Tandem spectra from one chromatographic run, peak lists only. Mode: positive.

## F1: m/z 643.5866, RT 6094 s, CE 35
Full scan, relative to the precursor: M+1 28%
m/e,INTENSITY
235.2168,0.166
253.0136,0.123
265.1480,0.111
279.1602,0.126
309.1584,0.102
333.1279,0.115
344.3750,0.140
369.2932,0.139
393.3818,0.138
397.1158,0.113
412.8727,0.137
414.8886,0.094
427.3570,0.271
429.1396,0.194
451.3878,0.113
457.2377,0.260
473.4179,0.113
483.4468,0.157
485.5599,0.095
487.3690,0.142
499.1836,0.160
510.9345,0.098
511.5993,0.153
513.3773,0.195
515.1883,0.177
555.3370,0.317
569.2745,0.220
580.3599,0.104
583.6241,0.204
585.5816,0.620
597.7033,0.203
599.5034,0.236
607.7020,0.229
611.2011,0.096
625.5218,1.000
626.6511,0.195

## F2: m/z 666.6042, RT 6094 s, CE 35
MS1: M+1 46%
m/e,INTENSITY
306.9695,0.142
309.3560,0.146
311.3484,0.427
337.2216,0.154
371.3801,0.191
379.3716,0.183
381.1546,0.153
407.1426,0.138
417.3901,0.162
419.4166,0.134
423.1605,0.189
453.3550,0.137
477.2277,0.204
491.2473,0.140
493.5526,0.171
495.4329,0.349
500.4120,0.176
507.4163,0.142
509.0596,0.145
516.2911,0.164
519.9467,0.156
535.3036,0.329
536.3923,0.186
553.1797,0.194
563.4454,0.136
565.5674,0.128
579.5050,0.330
593.4510,0.627
607.3745,1.000
609.2925,0.281
621.6239,0.256
623.4166,0.170
625.4931,0.413
631.8640,0.188
648.7859,0.146
649.5606,0.764

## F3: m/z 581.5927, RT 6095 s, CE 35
m/e,INTENSITY
235.1139,0.066
251.1673,0.072
279.3124,0.094
293.1937,0.089
306.9285,0.073
309.3498,0.118
321.0627,0.099
335.2411,0.087
349.1724,0.117
353.3671,0.120
361.2858,0.079
365.0903,0.143
383.4238,0.066
391.2212,0.106
395.2777,0.081
407.0932,0.073
423.3964,0.097
435.4525,0.129
449.1970,0.157
451.4250,0.074
461.5269,0.157
465.0818,0.068
468.9997,0.074
493.2256,0.116
496.5810,0.064
503.1866,0.073
507.0913,0.089
519.6149,0.172
521.2912,0.535
523.3776,0.108
525.1930,0.100
535.4048,0.087
545.2489,0.187
550.4088,0.376
563.4013,1.000
564.4207,0.171

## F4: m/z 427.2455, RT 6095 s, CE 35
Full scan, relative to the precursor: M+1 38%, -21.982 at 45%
m/e,INTENSITY
167.1464,0.260
171.0273,0.065
189.0519,0.174
301.1964,0.670
315.1496,1.000
408.4300,0.080
409.3645,0.051

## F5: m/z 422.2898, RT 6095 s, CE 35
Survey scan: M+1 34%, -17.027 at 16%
m/e,INTENSITY
121.9640,0.118
147.8969,0.083
162.9675,0.106
190.9683,0.096
193.0004,0.063
197.0666,0.093
206.8395,0.186
210.7680,0.142
218.1867,0.073
220.8697,0.115
237.0391,0.183
249.1702,0.068
251.1438,0.244
252.2814,0.068
259.3246,0.063
267.3180,0.083
277.1128,0.136
279.1844,0.330
284.7167,0.063
311.2867,0.063
323.0760,0.068
335.2252,0.608
341.2993,0.064
344.8005,0.211
347.2455,0.210
361.4279,0.378
362.4138,0.092
363.2762,0.122
365.3481,1.000
367.1899,0.232
377.1930,0.237
381.3935,0.112
387.4024,0.319
395.1678,0.122
396.3695,0.111
404.8586,0.938

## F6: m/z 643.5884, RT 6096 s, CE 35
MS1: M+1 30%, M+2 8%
m/e,INTENSITY
237.2191,0.097
280.9124,0.094
308.8094,0.118
335.2345,0.369
341.1345,0.096
343.3047,0.120
353.3953,0.091
355.2176,0.115
367.1796,0.123
381.1163,0.118
391.1942,0.166
397.2234,0.090
399.2601,0.115
408.9724,0.094
413.4180,0.190
430.1304,0.077
445.3210,0.097
452.8367,0.106
495.2870,0.123
511.4274,0.166
525.4622,0.087
537.3680,0.101
543.5926,0.191
555.3828,0.234
569.3276,0.238
581.6478,0.187
583.4682,0.542
585.3925,0.146
598.0356,0.076
599.5379,0.173
601.4677,0.077
607.4571,0.467
611.3838,0.077
616.0002,0.076
625.4217,1.000
626.4536,0.396

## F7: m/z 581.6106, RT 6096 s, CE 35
m/e,INTENSITY
237.2096,0.077
277.1970,0.056
281.2409,0.056
293.2275,0.091
321.1613,0.076
335.1567,0.063
337.2875,0.192
377.1939,0.090
379.4126,0.062
389.2028,0.087
393.2075,0.145
407.2068,0.079
409.2119,0.068
435.3209,0.097
449.2811,0.070
451.3979,0.161
461.3198,0.074
463.2402,0.159
467.3336,0.081
477.3893,0.057
481.3165,0.139
491.3840,0.105
493.4561,0.129
505.3742,0.087
507.5272,0.143
518.3672,0.058
520.6243,0.058
521.3970,0.184
523.3986,0.227
532.4348,0.071
533.3886,0.083
535.4566,0.077
545.6672,0.110
550.3861,0.261
563.3360,1.000
564.5034,0.135

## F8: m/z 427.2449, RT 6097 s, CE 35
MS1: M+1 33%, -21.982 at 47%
m/e,INTENSITY
167.0836,0.281
170.9896,0.042
189.0162,0.128
301.2650,0.637
315.2021,1.000
408.4453,0.103
409.3287,0.065

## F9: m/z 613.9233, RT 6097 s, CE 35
m/e,INTENSITY
253.2426,0.185
267.0936,0.125
277.3099,0.143
293.1736,0.123
295.2291,0.119
297.1995,0.140
305.1917,0.221
319.3254,0.195
325.3569,0.273
379.0740,0.255
384.2729,0.327
407.2373,0.134
409.3510,0.152
411.3125,0.261
423.2855,0.178
424.2444,0.128
425.4359,0.194
441.1325,0.225
449.1721,0.117
465.4457,0.212
479.3613,0.157
481.2802,0.225
513.3596,0.223
525.3235,0.247
539.6625,0.118
549.4244,0.139
553.4197,0.781
555.4214,0.231
556.3718,0.134
563.9991,0.130
569.4937,0.251
570.6564,0.199
577.7786,0.422
579.3577,0.145
595.4046,1.000
596.4999,0.915

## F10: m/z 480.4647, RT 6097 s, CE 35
m/e,INTENSITY
152.8268,0.069
193.0707,0.054
207.1156,0.105
252.1769,0.060
269.0416,0.159
289.2201,0.085
306.3300,0.107
307.2578,0.064
320.3792,0.066
335.3112,0.080
363.3369,0.055
366.2489,0.076
374.3887,0.072
379.4323,0.056
385.3500,0.068
387.2062,0.146
392.4535,0.090
406.4270,0.122
416.9398,0.091
418.7111,0.092
420.2688,0.265
421.2303,0.059
422.2753,0.090
423.3543,0.202
428.8427,0.103
429.4688,0.060
433.0851,0.078
434.4264,0.233
435.5138,0.077
444.2947,0.255
445.1379,0.283
450.3949,0.059
452.0289,0.057
461.8394,0.337
462.5254,1.000
463.3837,0.469

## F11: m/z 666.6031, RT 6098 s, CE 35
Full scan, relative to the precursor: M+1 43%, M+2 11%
m/e,INTENSITY
311.2029,0.412
313.2354,0.048
321.9908,0.067
352.0304,0.053
356.1621,0.063
389.2083,0.054
404.4152,0.056
412.1499,0.057
449.2421,0.048
453.4199,0.053
459.4487,0.056
478.8330,0.052
483.5794,0.051
492.2489,0.075
493.2525,0.050
517.4370,0.078
548.4990,0.115
552.1923,0.067
554.3483,0.078
565.6292,0.070
574.4268,0.054
578.5895,0.090
579.3375,0.067
592.2460,0.113
599.1269,0.074
603.3417,0.050
604.4534,0.073
606.4586,0.290
607.5158,0.081
610.4587,0.089
617.3406,0.227
620.4399,0.074
622.7140,0.049
631.3294,0.085
648.3740,1.000
649.2603,0.172

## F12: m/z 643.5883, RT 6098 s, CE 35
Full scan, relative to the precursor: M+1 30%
m/e,INTENSITY
193.0856,0.107
238.8698,0.082
255.0644,0.087
283.0108,0.102
323.1521,0.100
335.3226,0.494
343.2947,0.115
346.3758,0.099
358.9709,0.114
383.1765,0.109
397.0889,0.124
399.4032,0.120
413.0867,0.158
437.1918,0.082
444.4107,0.087
451.2079,0.088
455.2529,0.107
469.4957,0.141
473.4711,0.096
497.4669,0.088
499.4611,0.133
513.3325,0.124
529.4538,0.084
543.7018,0.192
555.5160,0.454
567.1349,0.156
569.3987,0.104
581.4756,0.082
583.2018,0.189
585.7072,0.381
594.0643,0.092
599.4614,0.395
607.1723,0.090
607.8349,0.140
625.5132,1.000
626.4147,0.103

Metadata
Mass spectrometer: LTQ-FT (Thermo Fisher Scientific)
This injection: a blank or control run
Title: LC-MS analysis of parsley
